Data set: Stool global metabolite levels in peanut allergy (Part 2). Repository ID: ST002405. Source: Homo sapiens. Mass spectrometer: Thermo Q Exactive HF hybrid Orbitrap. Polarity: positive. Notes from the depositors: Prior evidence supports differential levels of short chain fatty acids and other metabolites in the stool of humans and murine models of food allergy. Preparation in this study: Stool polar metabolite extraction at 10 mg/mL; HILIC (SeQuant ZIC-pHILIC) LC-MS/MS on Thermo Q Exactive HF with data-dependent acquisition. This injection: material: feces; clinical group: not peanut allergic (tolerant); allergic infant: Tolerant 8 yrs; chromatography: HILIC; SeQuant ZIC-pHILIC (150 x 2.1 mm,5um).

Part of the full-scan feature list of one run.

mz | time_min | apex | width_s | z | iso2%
80.0633 | 21.79 | 1.7e5 | 9 | 1 | -
132.1135 | 21.81 | 5.6e5 | 28 | - | -
80.0632 | 21.85 | 1.6e5 | 6 | - | -
144.9825 | 21.89 | 5.6e5 | 72 | - | -
120.9728 | 21.89 | 1.5e5 | 15 | - | -
137.9843 | 21.89 | 1.4e5 | 5 | - | -
163.1334 | 21.91 | 2.6e5 | 9 | - | -
145.1340 | 21.91 | 1.7e5 | 33 | 1 | -
80.0372 | 21.93 | 1.6e5 | 19 | - | -
146.9807 | 21.95 | 1.5e5 | 10 | - | -
80.0634 | 21.97 | 1.4e5 | 9 | - | -
80.0375 | 21.97 | 1.4e5 | 17 | - | -
186.9445 | 22.00 | 1.4e5 | 10 | - | -
122.0069 | 22.04 | 1.4e5 | 10 | - | -
202.1921 | 22.06 | 1.9e5 | 42 | - | -
163.1332 | 22.08 | 2.3e5 | 12 | - | -
117.0916 | 22.11 | 1.6e5 | 13 | - | -
80.0633 | 22.11 | 1.6e5 | 14 | - | -
146.9808 | 22.11 | 1.4e5 | 15 | - | -
80.0370 | 22.15 | 1.5e5 | 5 | - | -
168.9466 | 22.17 | 1.8e5 | 31 | - | -
144.9826 | 22.19 | 5.7e5 | 144 | - | -
80.0633 | 22.19 | 1.6e5 | 6 | - | -
213.0990 | 22.21 | 2.0e5 | 145 | 1 | -
116.0712 | 22.21 | 1.9e5 | 100 | - | -
145.1341 | 22.21 | 1.7e5 | 22 | 1 | -
186.9446 | 22.21 | 1.6e5 | 15 | - | -
202.1915 | 22.23 | 1.9e5 | 24 | - | -
80.0372 | 22.27 | 1.6e5 | 14 | - | -
120.9728 | 22.29 | 1.4e5 | 24 | - | -
137.9844 | 22.29 | 1.3e5 | 23 | - | -
80.0631 | 22.32 | 1.6e5 | 8 | - | -
168.9465 | 22.32 | 1.5e5 | 19 | - | -
137.9843 | 22.36 | 1.6e5 | 20 | - | -
171.1496 | 22.38 | 2.2e5 | 65 | - | -
122.0069 | 22.38 | 1.7e5 | 16 | 1 | -
171.1133 | 22.38 | 1.4e5 | 22 | - | -
146.9809 | 22.46 | 1.6e5 | 15 | - | -
145.1341 | 22.49 | 1.7e5 | 10 | - | -
80.0631 | 22.55 | 1.5e5 | 6 | - | -
